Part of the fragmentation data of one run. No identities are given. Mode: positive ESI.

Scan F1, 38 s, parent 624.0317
393.969/4,477.988/5,540.005/12,558.014/4,622.029/100

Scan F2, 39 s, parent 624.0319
477.988/4,540.005/11,558.015/4,622.029/100

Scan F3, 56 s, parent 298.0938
77.076/6,107.059/5,108.067/5,110.073/10,111.071/5,129.099/5,129.133/5,132.082/5,136.060/100,137.063/10,138.067/8,139.077/5,141.099/5,160.047/6,162.005/5,163.086/5,170.068/9,176.072/5,183.042/5,183.077/5,184.066/5,185.083/10,186.088/30,186.117/7,189.101/6,194.080/5,200.085/6,204.029/5,215.110/6,215.198/5,216.106/5,219.040/5,221.058/15,234.065/5,246.132/5,271.097/6

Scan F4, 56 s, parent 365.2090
110.070/20,120.076/20,123.097/14,129.102/54,130.085/60,130.106/14,135.987/15,141.101/45,147.111/54,155.116/23,157.095/97,158.098/18,167.079/31,169.098/29,171.114/15,173.128/20,185.092/88,185.165/100,186.167/16,209.089/16,213.164/17,223.993/26,226.117/19,227.103/17,238.117/40,244.133/32,245.114/23,256.122/21,257.123/14,262.140/100,263.144/16,284.122/81,285.123/41,300.055/14,302.134/21,333.176/78

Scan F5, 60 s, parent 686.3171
112.051/10,127.085/17,129.101/25,137.058/11,155.078/15,174.055/14,174.088/10,174.107/10,205.101/10,226.155/12,244.162/19,245.167/18,270.146/15,283.169/11,289.076/14,301.181/29,334.181/11,337.887/10,349.327/13,381.190/11,397.106/10,398.237/100,399.241/34,402.779/13,432.395/14,435.182/10,452.735/11,467.049/10,471.113/10,505.489/11,551.659/10,555.448/12,584.946/11,622.020/25,623.022/15,686.314/39

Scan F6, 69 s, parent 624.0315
393.969/3,477.988/4,540.005/12,558.015/4,622.029/100

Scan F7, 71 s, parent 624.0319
393.969/4,455.986/3,475.992/3,477.987/5,540.004/12,558.015/4,622.029/100

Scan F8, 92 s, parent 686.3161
113.053/10,132.043/10,147.110/17,152.056/17,173.997/11,185.089/10,186.894/10,201.124/12,218.066/11,244.164/50,245.167/12,248.978/10,261.123/40,263.127/14,267.151/10,281.198/10,301.184/23,302.192/10,306.016/10,348.064/10,391.670/11,397.241/10,398.238/100,398.286/19,399.238/28,400.242/13,418.102/12,439.197/10,532.260/10,536.963/10,540.012/23,548.140/14,614.803/11,622.023/33,623.028/15,686.317/48

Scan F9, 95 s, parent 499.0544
112.048/23,130.049/12,135.027/12,136.061/19,140.993/11,147.071/11,152.054/66,152.089/11,153.019/12,166.070/11,168.066/14,173.140/11,176.993/19,189.094/14,192.044/11,197.048/13,215.134/18,220.116/15,258.786/13,261.021/100,264.003/13,266.061/14,273.890/13,275.121/13,284.066/12,300.182/12,305.068/13,314.148/14,316.159/12,331.157/12,359.208/13,369.155/12,369.189/16,386.010/13,390.188/13,456.142/12

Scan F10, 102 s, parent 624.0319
477.987/5,540.005/12,558.015/4,622.029/100

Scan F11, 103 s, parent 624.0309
393.969/4,455.986/4,475.992/4,477.988/6,540.004/14,558.015/5,622.029/100

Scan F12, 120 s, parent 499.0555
112.048/17,113.053/9,129.102/10,136.060/27,137.062/10,152.056/87,153.061/21,156.979/15,159.076/12,162.064/22,169.095/11,173.087/9,175.121/13,183.107/9,184.060/12,186.075/10,195.111/9,205.144/12,222.912/10,231.106/9,232.107/9,252.058/11,256.031/12,260.963/10,261.021/100,288.037/11,306.050/14,333.959/9,351.273/14,374.945/10,386.010/11,387.025/10,405.957/9,426.107/9,482.110/9,496.285/12

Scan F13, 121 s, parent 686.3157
113.023/7,127.086/7,136.059/13,147.115/20,152.056/12,155.078/13,159.062/10,168.067/7,213.098/10,214.065/7,226.161/12,227.034/11,244.164/40,261.122/9,267.955/8,270.114/9,270.140/17,283.174/10,289.081/8,301.185/35,302.191/10,304.010/7,336.124/8,337.967/8,386.135/9,398.238/100,399.246/30,436.880/8,469.721/7,472.975/8,538.697/7,610.155/7,622.026/18,623.040/11,672.328/8,686.315/40

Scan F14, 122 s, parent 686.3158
112.056/8,121.022/6,127.041/6,152.052/10,155.083/12,174.066/6,213.019/6,217.092/7,225.107/6,226.160/8,236.076/7,244.162/26,245.163/13,252.134/7,261.124/8,270.142/6,287.039/6,301.188/27,302.103/6,302.183/6,338.018/7,350.008/6,353.027/6,365.923/6,377.173/7,380.226/16,398.237/100,399.240/12,403.055/6,450.226/6,501.030/7,540.003/6,572.846/6,613.725/6,622.024/12,686.322/28

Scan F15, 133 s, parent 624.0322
393.968/3,475.992/3,477.988/5,540.004/14,558.015/4,622.029/100

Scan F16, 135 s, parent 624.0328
477.987/4,540.005/11,558.015/4,622.029/100

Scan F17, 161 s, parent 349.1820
110.071/11,120.078/13,126.055/6,129.099/11,130.065/10,132.082/6,136.074/5,158.091/9,159.090/8,168.077/5,173.125/5,176.069/6,179.115/5,188.071/6,193.101/6,195.072/9,197.101/9,199.110/6,214.880/8,225.054/6,226.126/6,238.087/6,242.193/5,246.122/6,252.835/5,257.158/10,258.151/8,262.155/5,268.925/6,272.180/5,274.183/6,282.864/5,315.139/8,332.185/5,335.124/8,349.183/100

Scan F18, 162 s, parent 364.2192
108.087/17,110.070/27,115.083/22,120.077/37,126.037/12,129.101/100,137.077/24,140.085/22,141.102/14,143.113/12,144.062/16,147.077/12,152.030/12,155.081/12,156.077/14,159.080/12,173.091/12,175.118/29,191.089/13,194.981/13,195.081/25,203.105/14,213.057/14,226.156/22,227.158/17,231.051/14,231.178/13,232.103/14,243.173/14,244.166/15,253.164/14,268.137/12,311.241/13,329.109/12,334.188/12,342.139/15

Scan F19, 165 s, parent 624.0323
393.969/3,475.991/3,477.988/5,540.006/13,558.016/4,622.029/100

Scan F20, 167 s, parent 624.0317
331.952/3,393.970/3,475.992/4,477.988/6,540.005/12,558.014/4,622.029/100

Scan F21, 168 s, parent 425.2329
110.069/23,117.081/21,120.080/21,122.067/24,129.102/100,130.085/33,135.027/27,136.072/45,147.108/34,148.115/29,152.056/27,153.066/29,155.082/28,159.093/29,167.081/25,171.071/21,175.119/25,181.095/45,185.164/47,197.125/23,201.118/34,209.095/27,221.100/24,226.120/21,229.158/29,235.109/23,240.133/22,258.143/41,271.151/21,276.151/25,284.106/22,287.057/37,294.181/23,301.125/26,328.143/24,337.042/22

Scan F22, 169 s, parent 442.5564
110.071/100,120.079/21,122.058/12,129.101/48,130.083/16,136.060/16,136.076/29,140.083/18,143.079/14,147.113/13,152.054/14,155.081/15,167.119/16,173.089/13,175.117/13,183.115/17,183.142/14,185.094/21,195.087/14,195.111/13,198.085/15,201.125/12,212.113/17,215.141/16,216.092/16,216.135/18,252.135/17,257.137/15,257.159/15,285.134/18,345.208/14,351.138/15,370.169/15,386.210/13,423.166/14,432.197/16

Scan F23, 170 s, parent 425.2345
101.068/16,102.054/22,110.070/38,112.087/30,129.101/58,136.074/100,143.113/21,155.077/18,169.112/16,173.092/18,173.128/23,175.119/18,181.099/20,182.124/29,185.056/22,187.109/23,198.122/20,203.098/24,209.091/30,215.136/21,226.150/19,240.134/30,247.110/17,258.142/35,276.159/15,284.133/20,286.148/19,287.132/15,288.064/17,289.054/18,291.125/17,303.141/15,326.203/35,355.215/20,377.202/19,414.240/20

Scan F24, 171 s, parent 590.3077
110.070/69,127.083/26,129.101/100,130.104/19,147.113/30,150.066/22,155.082/34,156.075/32,167.090/31,175.115/22,178.059/22,183.146/33,195.080/22,198.122/27,202.114/19,203.106/18,212.102/34,214.119/20,229.083/19,231.098/52,240.130/25,241.078/19,247.127/20,252.134/20,258.142/30,318.192/19,349.159/20,386.201/26,418.217/20,425.222/22,442.226/32,460.237/20,463.237/20,471.230/27,515.242/20,526.247/20

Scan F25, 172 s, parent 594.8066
93.043/28,98.059/17,102.054/14,104.053/21,110.069/100,110.093/13,122.070/14,127.085/16,128.089/13,129.066/15,129.102/19,146.063/16,151.086/14,156.074/45,167.091/14,185.090/16,195.085/22,196.085/15,199.106/14,201.116/13,202.081/19,207.124/24,210.082/14,213.086/16,223.081/13,235.120/15,252.139/14,272.122/15,298.094/13,298.150/13,333.123/16,349.157/25,350.162/14,358.162/13,413.194/14,458.242/26

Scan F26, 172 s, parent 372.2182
110.071/31,115.053/10,128.106/15,129.100/100,130.105/15,136.070/10,141.064/10,151.082/10,156.075/41,157.073/13,158.072/10,166.058/11,167.075/12,169.053/10,169.100/15,171.110/10,173.126/62,174.132/20,185.048/11,185.093/17,186.121/30,195.111/10,223.152/13,229.150/51,246.124/10,247.931/20,253.091/18,253.127/11,275.204/12,279.973/10,285.132/16,289.083/10,297.157/10,308.987/17,323.147/14,332.084/10

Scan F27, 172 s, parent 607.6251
110.070/100,126.055/38,129.102/35,144.063/26,155.080/45,167.090/44,171.076/31,173.128/45,179.089/25,189.086/48,195.086/36,199.069/22,201.124/21,202.109/21,203.101/23,212.108/31,212.138/22,213.089/31,217.084/30,225.092/21,234.106/21,235.119/40,239.151/31,240.135/21,253.131/26,303.105/22,310.148/22,311.152/20,312.156/24,313.187/24,329.188/24,343.171/21,362.198/46,380.151/25,385.167/21,504.262/25

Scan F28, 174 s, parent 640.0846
110.070/68,120.081/18,127.089/20,129.102/100,136.073/17,146.063/18,152.054/23,155.079/15,156.074/24,157.097/28,183.145/24,187.069/30,195.084/20,195.109/20,199.066/17,199.108/15,201.089/20,202.116/20,213.091/22,218.112/15,226.129/17,226.153/22,231.062/18,235.118/15,240.093/18,240.129/17,241.082/18,245.109/18,258.138/15,313.183/31,321.171/19,342.126/17,407.198/20,442.229/21,472.246/17,602.017/19

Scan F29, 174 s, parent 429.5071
101.068/22,110.070/50,112.085/29,113.069/22,120.080/30,129.102/100,142.081/30,150.073/23,152.055/56,155.081/50,155.117/34,165.099/21,171.074/49,173.089/26,175.118/52,189.087/27,197.126/22,212.102/28,213.082/23,215.098/21,217.086/22,223.110/22,225.096/29,231.128/33,241.080/23,246.082/22,254.149/21,269.114/21,290.145/34,295.180/23,296.144/22,297.150/37,312.691/22,319.736/25,322.183/31,392.222/26

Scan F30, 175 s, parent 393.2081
101.108/6,110.068/6,112.085/7,120.079/7,124.072/6,129.102/12,130.047/5,130.085/6,131.081/7,136.071/5,141.064/5,141.098/6,147.109/6,158.090/5,169.131/6,174.054/5,181.068/5,185.094/5,189.072/6,191.125/6,194.136/4,200.133/4,201.123/6,208.103/5,208.146/7,217.080/8,226.119/5,241.121/6,251.144/4,266.157/4,268.075/4,309.151/8,329.178/4,330.185/4,341.170/5,393.209/100

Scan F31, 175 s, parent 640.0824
101.068/20,110.070/100,129.100/85,136.061/25,152.056/22,155.079/31,156.074/22,157.097/22,167.110/30,173.127/25,177.102/24,183.147/41,185.089/34,187.144/19,195.089/35,195.113/22,208.103/22,208.127/24,212.101/23,216.091/20,217.116/29,226.121/38,235.112/26,240.129/27,241.079/22,252.131/21,309.161/30,320.116/20,321.163/19,336.115/25,346.209/22,350.184/25,368.204/27,390.205/19,407.202/19,602.019/22

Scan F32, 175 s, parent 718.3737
110.070/100,122.069/29,127.086/42,129.100/47,141.100/37,146.063/25,155.080/40,156.076/53,167.079/23,169.095/30,172.106/31,173.092/23,174.057/28,185.135/23,195.075/23,195.114/32,201.114/24,235.119/43,240.134/23,241.078/30,259.089/30,264.146/23,275.121/32,321.161/25,342.128/92,361.146/23,371.181/29,373.165/26,390.188/40,413.161/50,414.170/23,443.295/42,470.228/22,487.238/50,543.237/22,584.281/24

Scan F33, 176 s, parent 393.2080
104.053/6,110.069/19,112.085/6,120.080/16,129.102/20,136.075/10,141.066/11,155.082/9,156.076/10,167.078/12,169.098/10,175.120/7,181.060/7,185.092/6,185.162/8,188.111/8,198.111/6,205.070/7,206.028/8,217.077/8,225.177/8,227.929/7,235.088/8,235.111/7,244.161/7,251.156/6,252.099/12,267.161/8,270.104/7,271.174/6,299.212/8,313.142/9,329.171/9,370.168/7,380.206/7,393.207/100

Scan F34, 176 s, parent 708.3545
110.070/100,129.099/45,130.050/24,152.053/20,155.079/24,156.076/30,167.090/23,167.114/20,174.055/24,187.070/20,195.086/22,207.122/22,212.138/31,213.093/28,217.081/17,230.108/18,234.104/19,235.088/20,241.078/18,253.130/18,258.096/21,264.151/28,275.117/19,293.139/21,301.113/21,321.158/26,349.155/29,360.141/20,412.161/18,469.237/20,504.256/18,506.267/24,513.188/18,544.257/22,595.275/19,613.284/17

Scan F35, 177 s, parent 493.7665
110.070/46,129.066/23,129.100/100,130.083/23,133.060/29,134.072/22,139.086/27,143.077/26,152.055/34,155.077/24,157.096/36,158.087/27,169.094/26,173.090/19,176.117/24,180.109/25,186.124/38,189.066/26,195.107/28,199.107/42,201.123/19,208.107/29,209.094/19,226.155/24,227.099/37,231.111/19,240.128/32,243.134/22,268.164/20,281.191/21,324.146/20,345.175/19,351.161/20,365.214/29,380.192/21,414.271/23

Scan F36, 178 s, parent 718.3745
110.070/100,115.086/18,120.079/20,127.086/29,129.102/19,146.062/25,147.079/22,150.061/21,155.081/21,156.077/73,167.091/35,167.115/19,169.097/32,174.058/19,207.121/28,212.104/27,212.130/17,213.134/18,226.084/19,231.114/22,235.119/35,236.132/18,253.123/38,275.121/19,293.142/18,298.137/23,332.139/17,342.124/51,349.182/19,355.152/20,361.199/26,413.162/21,487.230/21,517.737/17,613.262/21,696.850/22

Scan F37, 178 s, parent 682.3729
102.053/32,110.071/53,122.068/21,126.052/21,129.101/29,130.047/19,136.059/14,136.074/17,141.102/32,155.080/17,156.073/30,169.097/45,169.138/20,195.112/18,199.069/16,213.085/30,240.133/100,241.080/33,275.208/15,283.172/19,311.169/29,314.128/15,324.115/26,342.126/73,349.153/16,350.166/14,360.142/24,383.207/15,407.196/16,413.166/26,414.173/22,424.258/15,479.263/18,532.823/17,550.296/14,622.028/21

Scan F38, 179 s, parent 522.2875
110.071/36,129.100/40,136.074/25,141.103/13,145.061/14,155.080/20,157.054/13,157.096/19,169.096/27,171.077/12,175.116/22,185.162/33,186.090/12,186.166/12,197.035/13,197.127/13,201.080/24,201.123/14,209.095/13,213.094/13,213.160/12,217.086/14,224.093/13,226.117/12,238.115/16,247.112/13,255.100/14,256.134/12,328.108/92,337.178/14,346.118/100,347.122/14,371.160/13,459.263/14,460.982/13,473.282/14

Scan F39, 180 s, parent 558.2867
110.070/29,120.080/31,129.101/100,130.085/27,133.064/21,140.067/54,155.078/23,156.075/30,157.097/21,167.079/26,168.064/32,183.151/36,187.068/23,195.078/22,201.119/21,203.099/48,211.146/40,213.084/33,213.125/24,216.136/27,223.078/24,231.095/54,240.094/23,240.131/36,243.133/30,258.104/20,258.139/28,259.103/20,266.150/27,277.160/22,286.139/23,341.159/22,392.186/21,407.205/41,413.158/20,456.214/26

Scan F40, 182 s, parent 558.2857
110.071/39,120.080/37,127.088/30,129.101/100,140.072/30,146.059/20,152.054/22,155.079/37,156.077/28,158.082/27,167.084/24,183.146/30,185.090/26,202.116/21,203.101/60,212.106/55,213.100/22,222.122/21,226.116/26,230.108/28,231.098/56,235.121/23,240.096/33,240.132/33,241.080/23,241.132/21,252.131/26,258.107/49,258.143/22,270.140/21,276.150/24,340.170/26,404.212/22,438.260/21,442.226/24,469.243/20

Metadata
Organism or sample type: Homo sapiens
MS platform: maXis
Method: aqueous extract, maXis
Material: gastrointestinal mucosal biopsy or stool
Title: Human dataset
